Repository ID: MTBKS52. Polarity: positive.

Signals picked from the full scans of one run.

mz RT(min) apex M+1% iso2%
116.069 2.50 2.5e1 - -
279.092 2.51 5.6e1 - -
286.167 2.51 3.3e1 - -
130.966 2.51 3.2e1 - -
180.084 2.52 2.7e1 - -
131.048 2.55 8.8e1 - -
534.207 2.55 2.9e1 - -
149.056 2.55 4.8e1 - -
188.036 2.57 3.8e1 - -
311.119 2.59 4.3e1 - -
195.119 2.59 4.0e1 - -
402.227 2.59 1.6e1 - -
745.362 2.60 8.1e1 - -
113.960 2.60 4.4e1 - -
128.949 2.60 4.1e1 - -
288.189 2.60 2.3e1 - -
434.155 2.60 5.8e1 - -
141.957 2.61 3.6e1 - -
206.042 2.61 2.8e1 - -
332.177 2.62 3.3e1 - -
466.180 2.63 2.4e1 - -
359.225 2.63 2.0e1 - -
334.185 2.63 1.7e1 - -
369.996 2.64 7.6e1 - -
169.047 2.64 3.0e1 - -
155.029 2.65 6.0e1 - -
137.020 2.65 3.6e1 - -
117.100 2.65 1.7e1 - -
252.068 2.65 1.5e1 - -
249.120 2.66 4.7e1 - -
371.004 2.66 4.3e1 - -
318.184 2.66 3.8e1 - -
111.020 2.66 1.7e1 - -
483.188 2.66 2.6e1 - -
171.060 2.66 1.7e1 - -
449.214 2.68 2.0e1 - -
141.952 2.69 3.0e1 - -
242.097 2.71 6.8e1 - -
202.104 2.71 5.8e1 - -
308.086 2.71 3.8e1 - -
473.139 2.71 2.3e1 - -
184.089 2.71 1.9e1 - -
404.140 2.71 4.2e1 - -
304.178 2.72 2.1e1 - -
173.125 2.73 3.3e1 - -
286.172 2.73 2.0e1 - -
130.963 2.74 3.5e1 - -
171.030 2.75 2.6e1 - -
201.118 2.75 2.4e1 - -
246.144 2.76 4.4e1 - -
111.020 2.76 2.0e1 - -
333.177 2.77 1.8e1 - -
516.223 2.78 5.0e1 - -
159.025 2.78 3.8e1 - -
158.079 2.78 3.5e1 - -
260.156 2.79 7.4e1 - -
242.147 2.79 3.6e1 - -
307.159 2.81 2.3e1 - -
128.949 2.82 4.4e1 - -
130.966 2.82 4.2e1 - -
141.957 2.82 3.2e1 - -
157.997 2.82 1.6e1 - -
248.145 2.84 4.4e1 - -
132.099 2.86 3.0e1 - -
189.120 2.88 5.1e1 - -
816.395 2.88 3.2e1 - -
179.123 2.91 4.7e1 - -
360.210 2.91 3.1e1 - -
344.181 2.91 2.9e1 - -
111.016 2.91 1.9e1 - -
379.131 2.92 2.0e1 - -
247.129 2.93 4.5e1 - -
261.143 2.93 2.0e1 - -
335.105 2.93 8.7e1 - -
135.098 2.93 8.6e1 - -
243.130 2.93 7.1e1 - -
342.207 2.93 5.2e1 - -
314.177 2.93 5.0e1 - -
328.194 2.94 3.0e1 - -
332.208 2.96 4.4e1 - -
300.190 2.96 1.6e1 - -
105.066 3.01 3.4e1 - -
704.190 3.01 2.0e1 - -
122.092 3.02 2.0e1 - -
158.959 3.03 7.8e1 - -
130.964 3.03 4.5e1 - -
787.175 3.03 3.4e1 - -
450.148 3.08 3.4e1 - -
309.168 3.10 7.3e1 - -
130.963 3.10 3.5e1 - -
490.167 3.11 4.8e1 - -
758.176 3.11 3.7e1 - -
128.951 3.13 4.1e1 - -
130.966 3.13 3.9e1 - -
389.202 3.13 1.6e1 - -
157.999 3.14 1.7e1 - -
701.150 3.15 4.8e1 - -
111.016 3.15 2.6e1 - -
320.163 3.15 1.8e1 - -
113.963 3.15 5.8e1 16 -
249.157 3.17 4.1e1 - -
128.948 3.18 4.1e1 - -
158.961 3.19 7.5e1 - -
413.134 3.20 6.5e1 - -
192.062 3.20 2.3e1 - -
159.090 3.20 2.3e1 - -
799.169 3.22 2.8e1 - -
309.166 3.22 2.7e1 - -
127.032 3.22 2.1e1 - -
427.067 3.23 8.5e1 - -
165.052 3.23 8.4e1 - -
363.156 3.23 2.2e1 - -
743.191 3.24 5.4e1 - -
127.036 3.24 2.8e1 - -
166.086 3.24 1.9e1 - -
599.164 3.25 1.8e1 - -
302.120 3.26 7.2e1 - -
323.187 3.27 5.1e1 - -
111.015 3.28 2.3e1 - -
419.117 3.31 7.7e1 - -
171.059 3.31 5.3e1 - -
441.086 3.31 3.8e1 - -
383.093 3.32 7.0e1 - -
436.133 3.32 3.3e1 - -
169.048 3.32 2.2e1 - -
513.039 3.33 4.7e1 - -
158.961 3.34 8.1e1 - -
261.141 3.34 5.7e1 - -
158.004 3.34 1.7e1 - -
759.195 3.35 2.1e1 - -
700.150 3.35 1.8e1 - -
222.109 3.36 2.3e1 - -
772.207 3.36 1.8e1 - -
459.182 3.37 3.4e1 - -
227.162 3.37 3.3e1 - -
581.137 3.37 7.6e1 - -
145.083 3.37 1.9e1 - -
464.169 3.38 7.4e1 - -
524.734 3.38 2.0e1 - -
114.088 3.39 3.8e1 - -
128.952 3.41 3.5e1 - -
186.955 3.42 3.0e1 - -
403.102 3.43 3.8e1 - -
693.073 3.46 4.1e1 - -
158.958 3.47 8.4e1 - -
611.146 3.50 8.4e1 - -
128.947 3.51 4.3e1 - -
110.015 3.51 1.5e1 - -
130.964 3.52 4.9e1 - -
113.961 3.52 4.6e1 - -
339.101 3.53 2.0e1 - -
177.052 3.54 4.9e1 - -
376.152 3.54 1.7e1 - -
163.092 3.55 6.1e1 - -
703.194 3.55 5.4e1 - -
379.060 3.55 3.1e1 - -
117.088 3.56 7.0e1 - -
127.072 3.56 6.5e1 - -
594.790 3.56 6.3e1 68 -
639.176 3.56 4.6e1 - -
262.107 3.57 3.2e1 - -
378.184 3.57 1.7e1 - -
377.174 3.59 4.6e1 - -
727.180 3.59 3.0e1 - -
597.143 3.60 3.4e1 - -
579.121 3.62 7.4e1 - -
427.147 3.62 5.8e1 - -
614.124 3.62 4.5e1 - -
141.959 3.62 2.9e1 - -
130.156 3.64 2.6e1 - -
436.171 3.64 8.2e1 31 -
474.206 3.65 4.8e1 - -
727.194 3.66 6.8e1 44 -
833.217 3.66 2.4e1 - -
547.141 3.66 2.1e1 - -
263.132 3.70 3.4e1 - -
655.165 3.70 2.9e1 - -
359.225 3.70 2.4e1 - -
302.199 3.70 1.6e1 - -
612.143 3.70 1.9e1 - -
744.185 3.72 2.0e1 - -
437.191 3.73 6.4e1 - -
128.949 3.74 4.5e1 - -
420.243 3.74 4.2e1 43 -
420.083 3.74 3.9e1 - -
667.830 3.76 6.2e1 63 -
113.962 3.76 5.1e1 - -
245.181 3.77 5.4e1 - -
607.590 3.79 6.1e1 - -
608.593 3.79 5.2e1 - -
681.056 3.79 5.1e1 - -
345.208 3.79 1.7e1 - -
1175.256 3.79 1.5e1 - -
581.712 3.80 7.1e1 - -
1193.274 3.80 4.8e1 - -
1773.382 3.80 4.2e1 98 -
1764.379 3.80 2.1e1 - -
1183.240 3.81 6.6e1 - -
406.154 3.81 6.1e1 - -
635.055 3.81 5.7e1 - -
1794.322 3.81 5.2e1 149 -
1217.199 3.81 4.5e1 41 -
1185.247 3.81 2.5e1 - -
545.118 3.81 2.4e1 - -
680.058 3.81 7.3e1 - -
309.186 3.81 2.7e1 - -
607.094 3.82 2.1e1 - -
675.070 3.82 2.0e1 - -
609.598 3.82 2.0e1 - -
129.126 3.82 1.9e1 - -
727.197 3.84 6.6e1 - -
473.245 3.84 4.4e1 - -
113.960 3.85 3.9e1 - -
406.162 3.86 7.0e1 - -
207.134 3.87 4.6e1 - -
587.129 3.88 7.4e1 - -
1199.198 3.88 3.8e1 - -
1167.262 3.88 3.4e1 - -
302.196 3.88 2.3e1 - -
1763.340 3.88 2.0e1 - -
341.129 3.89 2.3e1 - -
215.068 3.90 4.1e1 - -
551.132 3.91 7.8e1 - -
169.047 3.91 5.3e1 - -
615.136 3.92 7.4e1 - -
273.176 3.92 2.6e1 - -
483.130 3.94 3.2e1 - -
447.086 3.94 1.9e1 - -
492.097 3.96 3.2e1 - -
111.016 3.97 2.6e1 - -
641.260 3.97 1.6e1 - -
177.056 3.97 1.5e1 - -
325.132 3.97 7.9e1 - -
535.138 3.98 6.4e1 - -
130.963 3.98 4.1e1 - -
113.960 3.98 3.9e1 - -
113.964 3.99 4.6e1 - -
186.957 3.99 2.8e1 - -
582.150 4.00 7.4e1 - -
158.957 4.01 8.4e1 - -
128.949 4.02 4.1e1 - -
141.958 4.02 3.1e1 - -
263.132 4.03 3.0e1 - -
227.160 4.03 2.4e1 - -
209.155 4.03 6.8e1 - -
127.071 4.03 6.3e1 - -
435.259 4.03 2.6e1 - -
503.252 4.03 1.6e1 - -
416.226 4.04 5.1e1 - -
330.547 4.04 2.9e1 - -
900.627 4.04 2.4e1 - -
1750.356 4.05 3.2e1 - -
1168.229 4.05 1.8e1 - -
1184.206 4.06 8.2e1 74 -
445.105 4.06 7.1e1 - -
569.958 4.06 6.6e1 - -
1152.259 4.06 5.8e1 68 -
659.087 4.06 2.3e1 - -
1695.900 4.07 2.3e1 - -
488.300 4.07 1.9e1 - -
1715.410 4.08 3.8e1 - -
591.600 4.08 5.8e1 - -
618.049 4.09 6.9e1 - -
787.223 4.09 6.4e1 - -
619.065 4.09 5.6e1 - -
603.090 4.09 3.6e1 37 -
667.056 4.09 2.8e1 - -
310.033 4.09 2.0e1 - -
280.018 4.09 1.6e1 - -
618.560 4.10 1.6e1 - -
583.150 4.12 3.9e1 - -
595.154 4.12 3.3e1 36 -
313.083 4.12 1.8e1 - -
448.088 4.13 8.8e1 - -
581.144 4.13 4.1e1 - -
113.961 4.13 3.5e1 - -
197.115 4.13 2.1e1 - -
492.108 4.14 4.8e1 - -
159.098 4.14 4.6e1 - -
130.962 4.14 4.1e1 - -
141.956 4.14 2.6e1 - -
613.145 4.14 2.0e1 - -
128.947 4.14 3.8e1 - -
603.099 4.15 4.0e1 - -
1182.196 4.16 8.2e1 - -
1693.436 4.16 6.6e1 - -
592.103 4.16 6.2e1 50 -
1131.293 4.16 3.3e1 - -
584.594 4.16 2.0e1 - -
620.081 4.16 1.8e1 - -
625.137 4.17 7.3e1 - -
330.178 4.17 5.1e1 - -
664.066 4.17 4.7e1 - -
1153.253 4.17 3.2e1 - -
898.211 4.17 3.1e1 - -
330.545 4.17 2.9e1 - -
626.158 4.17 2.7e1 - -
310.028 4.17 1.8e1 - -
1168.189 4.18 4.1e1 - -
550.133 4.19 6.8e1 - -
583.123 4.19 5.5e1 - -
573.112 4.19 3.1e1 - -
130.967 4.19 4.3e1 - -
477.276 4.20 2.7e1 - -
577.139 4.21 5.1e1 - -
566.848 4.21 4.6e1 - -
757.204 4.21 3.9e1 - -
1724.429 4.21 2.9e1 - -
1181.245 4.21 1.9e1 - -
1159.298 4.22 6.0e1 - -
666.072 4.22 1.8e1 - -
692.098 4.23 1.8e1 - -
462.109 4.25 8.7e1 - -
369.111 4.25 3.5e1 - -
111.112 4.25 1.6e1 - -
235.547 4.26 3.2e1 - -
129.122 4.26 2.9e1 - -
598.573 4.29 8.2e1 - -
651.082 4.29 5.6e1 - -
1836.334 4.29 4.8e1 161 -
1246.221 4.29 3.3e1 - -
1227.254 4.29 2.8e1 - -
614.131 4.29 1.7e1 - -
1189.318 4.30 7.5e1 - -
633.116 4.30 5.8e1 - -
325.043 4.30 1.8e1 - -
533.152 4.30 4.1e1 - -
1061.496 4.30 2.3e1 - -
618.132 4.31 4.6e1 60 -
293.180 4.31 2.4e1 - -
141.956 4.34 2.7e1 - -
737.135 4.35 1.9e1 - -
130.964 4.35 3.9e1 - -
785.195 4.36 5.8e1 - -
611.155 4.36 4.8e1 - -
612.150 4.37 1.9e1 - -
128.949 4.38 4.1e1 - -
355.095 4.39 7.8e1 - -
383.146 4.39 6.8e1 - -
426.018 4.39 6.4e1 - -
534.191 4.39 5.5e1 - -
408.004 4.39 4.2e1 - -
592.179 4.39 3.7e1 - -
547.196 4.39 3.6e1 - -
295.132 4.39 2.2e1 - -
771.209 4.40 3.8e1 - -
186.957 4.41 2.4e1 - -
624.152 4.42 6.8e1 - -
681.082 4.42 4.6e1 - -
663.120 4.42 4.0e1 - -
1411.361 4.42 3.6e1 - -
373.231 4.43 3.1e1 - -
657.163 4.43 3.0e1 - -
1213.210 4.44 7.8e1 - -
1693.410 4.44 6.8e1 - -
573.097 4.45 5.1e1 - -
535.678 4.45 4.0e1 - -
1747.304 4.45 3.6e1 - -
1091.248 4.46 8.6e1 - -
499.114 4.46 3.6e1 - -
804.422 4.46 4.3e1 79 -
796.397 4.46 3.0e1 - -
589.048 4.46 2.6e1 - -
1205.640 4.46 2.2e1 - -
804.075 4.47 3.6e1 142 -
1105.112 4.47 2.8e1 - -
235.183 4.49 2.4e1 - -
135.115 4.51 2.0e1 - -
577.142 4.52 6.1e1 - -
113.960 4.52 4.2e1 - -
705.099 4.52 2.5e1 - -
231.081 4.53 7.3e1 - -
331.076 4.53 2.1e1 - -
128.949 4.56 4.1e1 - -
141.956 4.57 2.9e1 - -
115.960 4.57 1.5e1 - -
113.963 4.58 4.8e1 - -
235.172 4.58 1.7e1 - -
130.964 4.59 5.4e1 - -
128.951 4.60 3.8e1 - -
580.160 4.60 3.4e1 - -
461.757 4.61 6.5e1 55 -
141.955 4.61 3.3e1 - -
111.016 4.61 3.1e1 - -
157.123 4.61 1.6e1 - -
370.240 4.63 7.1e1 - -
348.167 4.63 5.7e1 - -
591.156 4.63 3.0e1 - -
163.129 4.63 8.8e1 - -
193.080 4.63 7.8e1 - -
409.107 4.64 6.5e1 - -
578.161 4.64 3.6e1 - -
422.024 4.64 2.6e1 - -
763.100 4.65 6.1e1 65 -
404.147 4.65 5.5e1 - -
359.119 4.65 5.3e1 - -
358.137 4.65 4.0e1 - -
1307.286 4.65 3.9e1 - -
137.058 4.65 3.0e1 - -
1390.241 4.65 3.0e1 - -
